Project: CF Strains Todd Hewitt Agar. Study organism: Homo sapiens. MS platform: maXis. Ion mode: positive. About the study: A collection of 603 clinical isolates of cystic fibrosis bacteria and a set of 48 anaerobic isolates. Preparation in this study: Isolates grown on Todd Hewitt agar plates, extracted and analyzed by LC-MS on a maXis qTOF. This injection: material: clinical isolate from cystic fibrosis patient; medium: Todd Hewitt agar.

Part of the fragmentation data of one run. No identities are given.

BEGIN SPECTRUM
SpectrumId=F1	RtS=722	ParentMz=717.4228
Peak m/z,Rel. Int.
497.278,999
499.280,208
717.426,195
498.283,183
497.795,107
117.086,101
509.623,101
274.875,99
302.088,99
496.014,98
108.059,96
177.143,96
161.081,93
229.156,93
END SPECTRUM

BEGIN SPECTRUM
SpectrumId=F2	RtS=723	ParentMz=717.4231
Peak m/z,Rel. Int.
497.276,999
498.281,260
717.420,172
151.112,143
577.502,135
497.337,104
715.523,104
441.210,99
302.012,88
353.160,87
476.013,87
510.839,84
283.259,82
145.082,79
END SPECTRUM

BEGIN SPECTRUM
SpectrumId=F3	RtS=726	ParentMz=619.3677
Peak m/z,Rel. Int.
619.369,999
176.065,291
90.980,211
95.087,205
531.424,188
130.160,180
616.551,171
177.112,168
617.445,168
200.975,154
338.070,154
357.145,154
327.147,151
371.174,151
END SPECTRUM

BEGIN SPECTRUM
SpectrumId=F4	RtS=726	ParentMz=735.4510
Peak m/z,Rel. Int.
735.452,999
733.542,425
218.915,182
115.075,177
105.075,172
438.062,172
226.954,170
152.148,165
711.494,165
200.963,163
435.241,158
175.033,151
325.018,143
397.003,143
END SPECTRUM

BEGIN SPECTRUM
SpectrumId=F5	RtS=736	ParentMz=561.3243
Peak m/z,Rel. Int.
561.324,999
559.519,648
559.377,402
130.155,223
515.318,213
159.970,200
358.174,195
158.964,184
403.289,169
203.094,151
134.019,149
291.065,141
416.750,141
331.139,138
END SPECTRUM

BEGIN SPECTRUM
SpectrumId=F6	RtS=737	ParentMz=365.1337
Peak m/z,Rel. Int.
183.180,999
144.989,611
139.167,601
230.048,601
162.051,555
304.747,555
184.889,537
109.094,518
250.142,518
349.198,490
291.221,481
349.306,462
363.154,435
161.016,416
END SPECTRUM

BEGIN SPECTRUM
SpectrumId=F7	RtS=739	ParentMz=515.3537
Peak m/z,Rel. Int.
515.355,999
176.064,398
213.075,175
100.080,166
210.137,154
137.102,152
177.014,152
507.216,152
214.040,147
513.423,147
141.972,145
227.960,145
226.956,140
512.459,140
END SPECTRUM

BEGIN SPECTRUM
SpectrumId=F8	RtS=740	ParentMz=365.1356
Peak m/z,Rel. Int.
162.997,999
90.974,826
140.072,813
87.044,773
183.190,773
332.309,733
158.961,706
184.219,693
184.173,679
80.945,639
291.147,639
162.045,613
307.116,613
165.026,599
END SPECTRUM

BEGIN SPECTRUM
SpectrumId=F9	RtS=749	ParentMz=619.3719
Peak m/z,Rel. Int.
619.365,999
617.460,343
573.355,306
91.054,246
308.292,232
90.980,229
185.114,229
184.980,222
345.250,215
557.390,215
583.857,215
401.312,209
577.453,209
617.570,209
END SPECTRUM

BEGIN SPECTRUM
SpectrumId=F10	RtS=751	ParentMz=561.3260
Peak m/z,Rel. Int.
561.323,999
559.379,507
515.346,265
559.523,258
302.214,148
107.968,137
502.987,137
295.222,130
389.212,128
216.924,123
523.395,123
558.504,121
358.308,117
174.813,112
END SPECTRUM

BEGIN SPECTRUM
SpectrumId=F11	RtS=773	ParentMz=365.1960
Peak m/z,Rel. Int.
144.167,999
90.995,921
97.118,921
263.127,874
210.167,765
320.287,640
161.000,609
166.184,546
350.384,546
END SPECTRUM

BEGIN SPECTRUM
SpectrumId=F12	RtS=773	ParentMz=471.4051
Peak m/z,Rel. Int.
471.407,999
284.316,217
210.086,174
257.147,156
469.383,154
175.165,145
336.163,133
277.972,124
118.104,122
117.117,120
294.298,115
469.463,115
114.009,111
161.141,108
END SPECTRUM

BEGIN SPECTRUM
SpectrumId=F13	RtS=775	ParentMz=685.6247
Peak m/z,Rel. Int.
685.625,999
683.626,323
643.605,111
505.479,105
559.672,100
133.126,97
282.242,97
519.762,97
371.245,94
462.480,92
186.183,91
618.749,91
682.758,87
157.143,84
END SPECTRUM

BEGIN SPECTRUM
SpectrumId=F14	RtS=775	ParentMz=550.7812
Peak m/z,Rel. Int.
550.783,999
548.501,120
166.136,101
210.107,97
172.164,94
269.206,94
329.331,94
240.302,87
429.368,84
494.577,84
176.112,83
519.277,83
155.111,81
183.225,78
END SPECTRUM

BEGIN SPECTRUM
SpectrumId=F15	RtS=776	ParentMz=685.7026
Peak m/z,Rel. Int.
685.703,999
683.704,80
164.071,48
683.638,46
494.151,32
620.629,32
158.100,30
198.191,28
496.048,28
429.465,27
571.984,26
117.132,25
641.663,25
483.001,25
END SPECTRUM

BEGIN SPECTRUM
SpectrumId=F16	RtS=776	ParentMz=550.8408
Peak m/z,Rel. Int.
550.841,999
547.560,99
547.477,91
492.508,88
329.375,80
253.243,74
517.718,74
537.004,68
314.305,66
548.669,64
176.130,62
313.299,62
185.053,60
253.088,59
END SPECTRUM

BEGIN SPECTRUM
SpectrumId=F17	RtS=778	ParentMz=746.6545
Peak m/z,Rel. Int.
551.449,999
608.528,841
495.378,779
664.604,664
607.526,645
663.600,487
551.538,337
537.502,325
552.453,276
496.386,271
663.710,221
598.011,204
88.068,196
157.140,182
END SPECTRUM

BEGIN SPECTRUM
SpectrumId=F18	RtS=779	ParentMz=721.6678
Peak m/z,Rel. Int.
685.589,999
663.598,226
551.455,154
664.604,141
607.519,138
495.381,112
608.528,107
719.717,87
686.597,85
552.454,74
662.717,73
665.595,73
497.397,68
244.940,66
END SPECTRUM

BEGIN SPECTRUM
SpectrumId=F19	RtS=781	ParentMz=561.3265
Peak m/z,Rel. Int.
561.328,999
559.381,610
559.521,401
516.314,398
515.313,351
308.305,199
389.249,196
237.106,177
536.344,177
224.132,171
540.953,168
508.332,161
282.274,158
282.722,152
END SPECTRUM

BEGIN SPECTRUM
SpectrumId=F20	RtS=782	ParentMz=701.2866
Peak m/z,Rel. Int.
701.283,999
226.904,296
698.820,261
322.143,190
115.055,173
698.260,173
685.313,163
255.103,150
411.225,150
445.194,150
413.207,143
698.349,141
294.998,131
698.325,131
END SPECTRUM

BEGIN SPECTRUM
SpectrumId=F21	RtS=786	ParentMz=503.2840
Peak m/z,Rel. Int.
503.282,999
501.336,170
122.949,165
500.528,130
148.990,121
331.202,121
500.231,109
417.076,107
457.281,107
371.177,102
210.054,95
176.056,88
226.954,86
445.010,79
END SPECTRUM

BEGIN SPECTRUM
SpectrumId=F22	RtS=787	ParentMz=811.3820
Peak m/z,Rel. Int.
685.434,999
686.435,483
608.386,220
151.096,212
777.580,132
133.080,121
784.920,116
150.101,114
809.561,108
87.046,106
457.271,104
674.072,99
148.086,97
150.122,97
END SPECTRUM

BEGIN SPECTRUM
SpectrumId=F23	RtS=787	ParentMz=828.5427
Peak m/z,Rel. Int.
166.097,999
685.426,162
763.503,113
663.450,90
495.268,85
116.876,76
165.113,76
81.907,73
688.449,73
703.422,73
167.092,71
166.127,68
226.957,64
163.122,63
END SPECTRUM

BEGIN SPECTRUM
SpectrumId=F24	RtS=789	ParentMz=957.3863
Peak m/z,Rel. Int.
226.951,999
158.964,221
685.428,218
294.939,157
118.970,119
175.131,110
229.139,107
291.164,104
686.440,101
953.440,99
389.851,92
74.940,91
198.973,89
250.879,89
END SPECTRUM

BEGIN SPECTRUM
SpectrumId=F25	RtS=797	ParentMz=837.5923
Peak m/z,Rel. Int.
537.485,999
837.585,835
538.484,269
539.490,211
301.110,202
239.243,199
173.077,183
244.925,151
537.560,148
244.844,146
104.967,144
654.858,141
287.211,139
446.831,139
END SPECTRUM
